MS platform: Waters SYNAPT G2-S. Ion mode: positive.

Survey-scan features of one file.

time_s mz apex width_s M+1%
598 290.8828 1.7e4 12 -
598 330.8182 1.7e4 21 -
598 766.7331 1.5e4 17 -
598 706.6930 1.5e4 16 -
598 486.8361 1.5e4 21 -
598 180.8717 1.4e4 35 -
598 132.0770 1.3e4 12 -
598 428.7945 1.3e4 16 -
598 624.7476 1.2e4 21 -
598 526.7705 1.2e4 21 -
598 566.7057 1.1e4 16 -
598 746.6277 1.1e4 16 -
598 762.6580 1.1e4 16 -
598 414.7615 1.1e4 21 -
598 708.6913 1.0e4 21 -
598 512.7381 1.0e4 16 -
598 316.7847 9.4e3 35 -
598 748.6263 8.9e3 25 -
598 388.8592 8.5e3 12 -
598 432.8685 8.5e3 21 -
598 468.7296 8.5e3 21 -
603 370.7528 1.4e4 38 -
603 452.6979 1.3e4 35 -
603 272.9768 9.0e3 17 -
607 333.0858 5.3e4 12 -
607 204.0437 1.4e4 12 -
607 350.0141 9.8e3 12 -
612 190.1438 1.2e4 14 -
612 189.1233 9.1e3 25 -
615 304.1748 4.1e5 12 -
620 236.0794 1.6e5 16 -
620 745.4168 1.0e5 12 -
620 178.1075 1.6e4 21 -
624 136.0621 1.3e5 17 6
624 222.9881 9.7e4 17 -
624 422.1047 8.7e4 17 9
624 130.0502 5.8e4 17 -
624 276.1444 3.3e4 12 -
628 334.1856 8.3e5 12 14
628 588.1885 1.6e5 16 26
628 359.2028 9.6e4 16 -
628 229.1546 9.3e4 16 11
633 404.0012 2.7e5 17 -
633 290.1342 2.6e5 21 -
633 366.0460 2.4e5 17 -
633 215.1024 1.1e5 17 -
633 110.0717 8.0e4 30 6
633 156.0769 4.3e4 22 7
633 296.0655 3.1e4 14 -
633 104.1074 2.9e4 14 -
633 347.0842 2.8e4 14 -
633 203.1391 9.2e3 21 -
633 310.0808 8.9e3 12 -
636 146.1178 1.8e5 12 -
636 332.1697 1.2e5 14 15
636 261.9274 1.7e4 12 -
636 598.1713 8.9e3 14 -
636 560.2146 8.8e3 21 -
641 290.1593 2.9e6 12 13
641 288.1436 1.8e4 25 -
641 268.0511 1.2e4 38 -
641 350.0833 1.1e4 22 -
645 276.1437 9.4e5 12 11
645 526.0371 5.2e4 14 -
645 270.0635 2.5e4 14 -
650 160.1336 1.1e6 12 7
650 334.1851 2.6e5 16 15
650 101.0600 1.1e5 12 -
650 288.2273 1.5e4 16 -
650 758.2187 1.1e4 63 69
654 296.0654 4.2e5 17 7
654 348.0694 2.5e5 17 11
654 236.9922 7.4e4 26 -
654 302.1589 8.9e3 42 -
657 258.1100 3.2e6 16 -
657 104.1076 1.7e6 16 -
657 442.9640 2.0e5 16 9
657 184.0734 1.6e5 16 -
657 683.9978 9.2e4 12 -
657 646.0419 9.1e4 12 -
657 144.0657 5.6e4 16 -
657 524.0557 4.5e4 16 -
657 428.0351 1.4e4 21 -
657 231.0973 1.3e4 21 -
657 332.1455 1.1e4 25 -
657 186.0766 8.7e3 12 -
662 381.0783 1.2e6 17 11
662 306.1540 1.1e6 17 -
662 365.1044 2.2e5 17 12
662 380.0940 7.4e4 17 -
662 145.0498 4.8e4 17 -
662 324.1280 4.0e4 17 -
662 162.0763 3.0e4 17 -
662 401.1221 2.7e4 14 -
662 342.1377 2.6e4 17 -
662 347.1553 2.3e4 12 -
662 127.0390 1.8e4 17 -
662 163.0601 1.5e4 17 -
662 325.1118 1.4e4 17 -
662 159.0766 1.2e4 26 -
666 350.1799 2.8e5 12 -
666 344.0844 5.4e4 17 -
666 178.0722 2.1e4 17 -
666 130.0501 1.3e4 26 -
666 388.1721 1.3e4 17 -
671 344.1460 1.4e5 14 -
671 550.1250 9.7e4 14 -
671 369.2122 8.9e4 22 17
671 357.2121 8.6e4 22 18
671 606.0911 7.0e4 14 -
671 276.1911 3.2e4 14 -
675 261.1444 5.1e6 14 -
675 348.0699 4.2e6 17 12
675 136.0622 1.7e6 17 5
675 386.0251 1.8e5 14 -
675 370.0512 3.8e4 16 -
675 304.1608 3.5e4 12 -
675 305.1096 2.9e4 21 -
675 250.0929 1.5e4 26 -
675 389.2379 1.3e4 17 -
675 186.1058 9.1e3 30 -
680 180.0880 4.6e5 16 -
680 426.9899 7.1e4 12 -
680 442.9635 6.1e4 12 -
680 405.0081 2.4e4 17 -
680 249.1440 2.4e4 16 -
684 234.9973 1.9e4 35 -
687 260.1712 9.8e4 16 -
687 305.0834 1.1e4 26 -
687 287.1705 8.6e3 21 -
692 186.9117 6.5e4 17 -
692 256.9793 5.7e4 17 -
692 142.9482 3.9e4 17 -
692 268.9145 3.0e4 14 -
692 206.9403 2.9e4 14 -
692 228.9220 2.0e4 14 -
692 144.9276 1.6e4 26 -
692 124.9378 1.6e4 17 -
692 774.8518 1.3e4 17 -
692 226.9043 1.1e4 14 -
696 128.9537 4.2e5 17 -
696 104.9927 1.2e5 17 -
696 316.9199 9.5e4 17 -
696 292.9589 7.8e4 17 -
696 186.9954 7.5e4 17 -
696 234.9173 4.3e4 22 -
696 274.9097 3.8e4 22 -
696 268.9978 3.7e4 17 -
696 398.9223 3.5e4 17 -
696 446.8447 2.9e4 17 -
696 340.8810 2.8e4 22 -
696 562.9280 2.6e4 17 -
696 480.9253 2.6e4 17 -
696 356.9123 2.6e4 17 -
696 438.9147 2.5e4 17 -
696 250.9485 2.5e4 17 -
696 668.8919 2.4e4 17 -
696 586.8891 2.4e4 17 -
696 552.8086 2.2e4 17 -
696 504.8862 2.1e4 17 -
696 380.8734 1.9e4 22 -
696 422.8837 1.9e4 22 -
696 605.7901 1.7e4 17 -
696 462.8758 1.7e4 22 -
696 602.9197 1.5e4 17 -
696 520.9171 1.4e4 17 -
696 634.8110 1.4e4 26 -
696 832.8966 1.4e4 22 -
696 528.8473 1.4e4 22 -
696 658.7727 1.4e4 17 -
696 610.8494 1.4e4 17 -
696 626.8816 1.4e4 17 -
696 544.8784 1.4e4 17 -
696 568.8399 1.3e4 17 -
696 692.8525 1.2e4 17 -
696 708.8826 1.2e4 17 -
696 716.8157 1.1e4 17 -
696 486.8371 1.1e4 22 -
696 740.7745 1.0e4 17 -
696 764.7349 1.0e4 17 -
696 650.8425 9.6e3 17 -
696 592.8004 9.4e3 22 -
696 674.8028 8.4e3 17 -
701 365.1044 1.6e5 30 12
701 371.0352 7.6e4 14 -
701 137.0460 1.1e4 14 -
705 364.1204 1.0e5 17 10
705 380.0942 6.6e4 17 -
705 664.1139 2.8e4 16 -
710 450.0167 7.4e4 21 -
710 471.9989 5.6e4 21 -
710 253.0078 1.0e4 25 -
713 164.9302 5.7e4 21 -
713 684.2037 1.2e4 17 45
713 246.1557 9.0e3 13 -
717 489.1130 4.2e5 13 -
717 668.1546 4.7e4 16 -
717 184.0734 3.1e4 13 -
717 284.8883 2.3e4 13 -
717 180.0873 2.2e4 13 -
